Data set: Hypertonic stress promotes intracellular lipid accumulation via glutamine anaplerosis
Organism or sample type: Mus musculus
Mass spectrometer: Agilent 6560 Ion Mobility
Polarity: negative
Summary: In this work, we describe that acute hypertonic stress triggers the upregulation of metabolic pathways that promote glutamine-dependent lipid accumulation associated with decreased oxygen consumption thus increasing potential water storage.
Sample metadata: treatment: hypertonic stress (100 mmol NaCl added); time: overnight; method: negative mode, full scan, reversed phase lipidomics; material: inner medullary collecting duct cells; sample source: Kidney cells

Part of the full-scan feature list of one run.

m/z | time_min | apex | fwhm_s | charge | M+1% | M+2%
763.0451 | 11.74 | 9.0e3 | 42 | - | - | -
817.0502 | 11.74 | 8.8e3 | 65 | - | - | -
921.0581 | 11.74 | 7.8e3 | 62 | - | - | -
933.0600 | 11.74 | 7.7e3 | 40 | - | - | -
563.4692 | 11.75 | 1.9e4 | 7 | - | - | -
893.5537 | 11.75 | 1.8e4 | 10 | 1 | 63 | -
391.0070 | 11.75 | 1.2e4 | 64 | - | - | -
641.0344 | 11.75 | 1.1e4 | 66 | - | - | -
375.0070 | 11.75 | 1.0e4 | 38 | - | - | -
835.0509 | 11.75 | 9.8e3 | 65 | - | - | -
833.0508 | 11.75 | 9.4e3 | 67 | - | - | -
655.0358 | 11.75 | 9.4e3 | 66 | - | - | -
1501.0517 | 11.75 | 9.1e3 | 13 | 1 | 101 | -
853.6781 | 11.75 | 8.5e3 | 4 | - | - | -
792.5343 | 11.77 | 1.4e4 | 20 | 1 | 50 | -
369.0053 | 11.77 | 1.2e4 | 65 | - | - | -
397.0127 | 11.77 | 1.1e4 | 64 | - | - | -
509.0227 | 11.77 | 1.1e4 | 48 | - | - | -
525.0231 | 11.77 | 1.0e4 | 67 | - | - | -
647.0347 | 11.77 | 1.0e4 | 66 | - | - | -
791.0461 | 11.77 | 9.5e3 | 66 | - | - | -
264.9917 | 11.77 | 9.5e3 | 41 | - | - | -
727.0398 | 11.77 | 9.3e3 | 69 | - | - | -
1194.9229 | 11.77 | 8.1e3 | 48 | - | - | -
357.0044 | 11.79 | 1.2e4 | 67 | - | - | -
413.0123 | 11.79 | 1.1e4 | 66 | - | - | -
431.0124 | 11.79 | 1.1e4 | 66 | - | - | -
467.0162 | 11.79 | 1.1e4 | 64 | - | - | -
447.0172 | 11.79 | 1.1e4 | 56 | - | - | -
565.0268 | 11.79 | 1.1e4 | 68 | - | - | -
285.0003 | 11.79 | 1.1e4 | 66 | - | - | -
445.0158 | 11.79 | 1.0e4 | 48 | - | - | -
555.0249 | 11.79 | 1.0e4 | 45 | - | - | -
359.0039 | 11.79 | 1.0e4 | 39 | - | - | -
295.0029 | 11.79 | 1.0e4 | 28 | - | - | -
425.0137 | 11.79 | 9.5e3 | 50 | - | - | -
521.0235 | 11.79 | 9.4e3 | 63 | - | - | -
241.0084 | 11.79 | 9.4e3 | 8 | - | - | -
276.9923 | 11.79 | 9.1e3 | 15 | - | - | -
273.0151 | 11.79 | 9.1e3 | 11 | - | - | -
216.9914 | 11.79 | 8.5e3 | 41 | - | - | -
893.0560 | 11.79 | 8.1e3 | 70 | - | - | -
895.0559 | 11.79 | 7.8e3 | 67 | - | - | -
813.5447 | 11.80 | 2.0e4 | 11 | 1 | 36 | -
309.0008 | 11.80 | 1.4e4 | 52 | - | - | -
710.4768 | 11.80 | 1.4e4 | 5 | - | - | -
204.9907 | 11.80 | 1.3e4 | 63 | - | - | -
433.0138 | 11.80 | 1.3e4 | 66 | - | - | -
355.0116 | 11.80 | 1.3e4 | 45 | - | - | -
291.0055 | 11.80 | 1.2e4 | 64 | - | - | -
569.0273 | 11.80 | 1.2e4 | 64 | - | - | -
333.0096 | 11.80 | 1.2e4 | 19 | - | - | -
381.0073 | 11.80 | 1.2e4 | 65 | - | - | -
471.0170 | 11.80 | 1.1e4 | 66 | - | - | -
495.0207 | 11.80 | 1.1e4 | 68 | - | - | -
659.0352 | 11.80 | 1.1e4 | 66 | - | - | -
443.0154 | 11.80 | 1.1e4 | 63 | - | - | -
499.0189 | 11.80 | 1.1e4 | 65 | - | - | -
315.0068 | 11.80 | 1.0e4 | 39 | - | - | -
645.0315 | 11.80 | 1.0e4 | 68 | - | - | -
623.0329 | 11.80 | 1.0e4 | 49 | - | - | -
321.0071 | 11.80 | 1.0e4 | 56 | - | - | -
777.0458 | 11.80 | 1.0e4 | 60 | - | - | -
533.0235 | 11.80 | 9.9e3 | 54 | - | - | -
593.0301 | 11.80 | 9.9e3 | 68 | - | - | -
292.9989 | 11.80 | 9.2e3 | 47 | - | - | -
829.0518 | 11.80 | 9.0e3 | 39 | - | - | -
797.0488 | 11.80 | 8.9e3 | 68 | - | - | -
571.0290 | 11.80 | 8.5e3 | 39 | - | - | -
879.0547 | 11.80 | 8.4e3 | 70 | - | - | -
267.0056 | 11.80 | 8.4e3 | 15 | - | - | -
770.5138 | 11.82 | 2.5e4 | 10 | - | - | -
373.0098 | 11.82 | 1.5e4 | 53 | - | - | -
868.5413 | 11.82 | 1.4e4 | 40 | - | - | -
455.0160 | 11.82 | 1.3e4 | 65 | - | - | -
817.5255 | 11.82 | 1.3e4 | 11 | 1 | 57 | -
515.0213 | 11.82 | 1.2e4 | 66 | - | - | -
449.0151 | 11.82 | 1.2e4 | 60 | - | - | -
383.0111 | 11.82 | 1.2e4 | 65 | - | - | -
867.5396 | 11.82 | 1.2e4 | 37 | - | - | -
421.0132 | 11.82 | 1.2e4 | 64 | - | - | -
192.9908 | 11.82 | 1.1e4 | 50 | - | - | -
735.0430 | 11.82 | 1.1e4 | 63 | - | - | -
559.0272 | 11.82 | 1.1e4 | 65 | - | - | -
224.9985 | 11.82 | 1.1e4 | 48 | - | - | -
773.0449 | 11.82 | 1.1e4 | 64 | - | - | -
673.0371 | 11.82 | 1.1e4 | 65 | - | - | -
589.0299 | 11.82 | 1.1e4 | 66 | - | - | -
283.0025 | 11.82 | 1.1e4 | 49 | - | - | -
679.0374 | 11.82 | 1.0e4 | 65 | - | - | -
543.0258 | 11.82 | 9.7e3 | 66 | - | - | -
743.0434 | 11.82 | 9.6e3 | 50 | - | - | -
503.0205 | 11.82 | 9.4e3 | 61 | - | - | -
585.0284 | 11.82 | 9.3e3 | 64 | - | - | -
327.0042 | 11.82 | 9.2e3 | 35 | - | - | -
781.0471 | 11.82 | 9.1e3 | 67 | - | - | -
873.0540 | 11.82 | 8.5e3 | 61 | - | - | -
279.0006 | 11.82 | 8.4e3 | 19 | - | - | -
937.0591 | 11.82 | 8.3e3 | 61 | - | - | -
219.0041 | 11.82 | 7.7e3 | 16 | - | - | -
313.0784 | 11.84 | 1.8e4 | 7 | - | - | -
239.0593 | 11.84 | 1.5e4 | 8 | - | - | -
809.5284 | 11.84 | 1.5e4 | 16 | - | - | -
339.0076 | 11.84 | 1.4e4 | 65 | - | - | -
547.0249 | 11.84 | 1.2e4 | 64 | - | - | -
367.0076 | 11.84 | 1.2e4 | 64 | - | - | -
477.0201 | 11.84 | 1.1e4 | 65 | - | - | -
511.0226 | 11.84 | 1.1e4 | 60 | - | - | -
325.0014 | 11.84 | 1.1e4 | 63 | - | - | -
389.0102 | 11.84 | 1.1e4 | 65 | - | - | -
385.0098 | 11.84 | 1.1e4 | 36 | - | - | -
299.0007 | 11.84 | 1.0e4 | 39 | - | - | -
625.0325 | 11.84 | 1.0e4 | 65 | - | - | -
665.0367 | 11.84 | 1.0e4 | 67 | - | - | -
581.0254 | 11.84 | 9.9e3 | 66 | - | - | -
717.0413 | 11.84 | 9.7e3 | 68 | - | - | -
631.0303 | 11.84 | 9.5e3 | 65 | - | - | -
821.0496 | 11.84 | 9.4e3 | 67 | - | - | -
649.0335 | 11.84 | 9.4e3 | 66 | - | - | -
353.0093 | 11.84 | 9.1e3 | 5 | - | - | -
263.0022 | 11.84 | 8.6e3 | 20 | - | - | -
955.0625 | 11.84 | 8.1e3 | 7 | - | - | -
303.0065 | 11.84 | 7.9e3 | 7 | - | - | -
165.0399 | 11.85 | 1.5e4 | 8 | - | - | -
341.0050 | 11.85 | 1.4e4 | 52 | - | - | -
483.0181 | 11.85 | 1.1e4 | 63 | - | - | -
551.0261 | 11.85 | 1.1e4 | 67 | - | - | -
287.0012 | 11.85 | 1.1e4 | 11 | - | - | -
575.0276 | 11.85 | 1.0e4 | 66 | - | - | -
771.0460 | 11.85 | 1.0e4 | 68 | - | - | -
757.0441 | 11.85 | 9.9e3 | 65 | - | - | -
553.0254 | 11.85 | 9.7e3 | 64 | - | - | -
571.0248 | 11.85 | 9.5e3 | 19 | - | - | -
244.9957 | 11.85 | 9.2e3 | 10 | - | - | -
837.0501 | 11.85 | 9.2e3 | 66 | - | - | -
841.0503 | 11.85 | 8.5e3 | 62 | - | - | -
305.0205 | 11.85 | 8.2e3 | 10 | - | - | -
577.0287 | 11.87 | 1.2e4 | 31 | - | - | -
505.0195 | 11.87 | 1.1e4 | 65 | - | - | -
537.0230 | 11.87 | 1.1e4 | 66 | - | - | -
661.0353 | 11.87 | 1.1e4 | 68 | - | - | -
637.0340 | 11.87 | 1.0e4 | 66 | - | - | -
747.0427 | 11.87 | 1.0e4 | 33 | - | - | -
769.0450 | 11.87 | 9.7e3 | 67 | - | - | -
789.0473 | 11.87 | 9.6e3 | 48 | - | - | -
343.0061 | 11.87 | 9.5e3 | 43 | - | - | -
457.0161 | 11.87 | 9.3e3 | 66 | - | - | -
783.0468 | 11.87 | 9.3e3 | 64 | - | - | -
653.0358 | 11.87 | 9.2e3 | 64 | - | - | -
827.0510 | 11.87 | 9.0e3 | 56 | - | - | -
266.9990 | 11.87 | 8.8e3 | 10 | - | - | -
673.5285 | 11.87 | 8.6e3 | 4 | - | - | -
899.0572 | 11.87 | 8.2e3 | 67 | - | - | -
911.0580 | 11.87 | 8.1e3 | 68 | - | - | -
839.5057 | 11.89 | 1.5e4 | 8 | - | - | -
242.9916 | 11.89 | 1.2e4 | 22 | - | - | -
415.0135 | 11.89 | 1.1e4 | 65 | - | - | -
759.0430 | 11.89 | 9.7e3 | 57 | - | - | -
807.0485 | 11.89 | 9.5e3 | 66 | - | - | -
793.0481 | 11.89 | 9.3e3 | 68 | - | - | -
740.5249 | 11.89 | 9.2e3 | 19 | - | - | -
815.5074 | 11.89 | 8.7e3 | 9 | - | - | -
887.0553 | 11.89 | 8.3e3 | 60 | - | - | -
751.0442 | 11.90 | 1.0e4 | 59 | - | - | -
741.0418 | 11.90 | 9.7e3 | 48 | - | - | -
697.0402 | 11.90 | 9.5e3 | 65 | - | - | -
795.0468 | 11.92 | 8.6e3 | 66 | - | - | -
311.1695 | 11.92 | 8.6e3 | 22 | - | - | -
875.0547 | 11.92 | 8.3e3 | 63 | - | - | -
919.0579 | 11.92 | 7.7e3 | 41 | - | - | -
680.4862 | 11.94 | 7.8e3 | 6 | - | - | -
563.5399 | 11.95 | 2.1e4 | 24 | 1 | 42 | -
1634.1173 | 11.95 | 1.7e4 | 7 | 1 | 91 | 52
1577.0831 | 11.95 | 1.1e4 | 6 | 1 | 90 | -
254.9921 | 11.95 | 1.0e4 | 17 | - | - | -
729.0423 | 11.95 | 1.0e4 | 66 | - | - | -
644.4660 | 11.95 | 1.0e4 | 7 | - | - | -
608.5688 | 11.95 | 9.3e3 | 43 | - | - | -
1553.0798 | 11.95 | 8.9e3 | 6 | - | - | -
1657.1222 | 11.95 | 8.5e3 | 4 | 1 | 145 | -
918.5472 | 11.97 | 2.4e4 | 8 | 1 | 53 | -
1579.0927 | 11.97 | 1.7e4 | 11 | 1 | 97 | 65
1603.0952 | 11.97 | 1.4e4 | 21 | 1 | 84 | -
651.5895 | 11.97 | 1.1e4 | 27 | - | - | -
335.0044 | 11.97 | 8.4e3 | 22 | - | - | -
627.0301 | 11.99 | 1.1e4 | 68 | - | - | -
831.0519 | 11.99 | 8.5e3 | 67 | - | - | -
841.5217 | 12.00 | 2.4e4 | 18 | - | - | -
700.4941 | 12.00 | 1.5e4 | 22 | 1 | 56 | -
541.0253 | 12.00 | 9.3e3 | 21 | - | - | -
765.0454 | 12.00 | 9.1e3 | 64 | - | - | -
353.0064 | 12.00 | 8.9e3 | 10 | - | - | -
897.0552 | 12.00 | 7.7e3 | 18 | - | - | -
1605.1076 | 12.02 | 1.2e4 | 10 | 1 | 101 | 78
822.5306 | 12.02 | 9.3e3 | 6 | - | - | -
1568.0766 | 12.02 | 9.0e3 | 5 | 1 | 88 | -
830.4994 | 12.04 | 1.5e4 | 4 | 1 | 53 | -
508.4768 | 12.04 | 1.4e4 | 9 | - | - | -
944.5635 | 12.04 | 1.1e4 | 7 | - | - | -
417.0148 | 12.04 | 8.9e3 | 7 | - | - | -
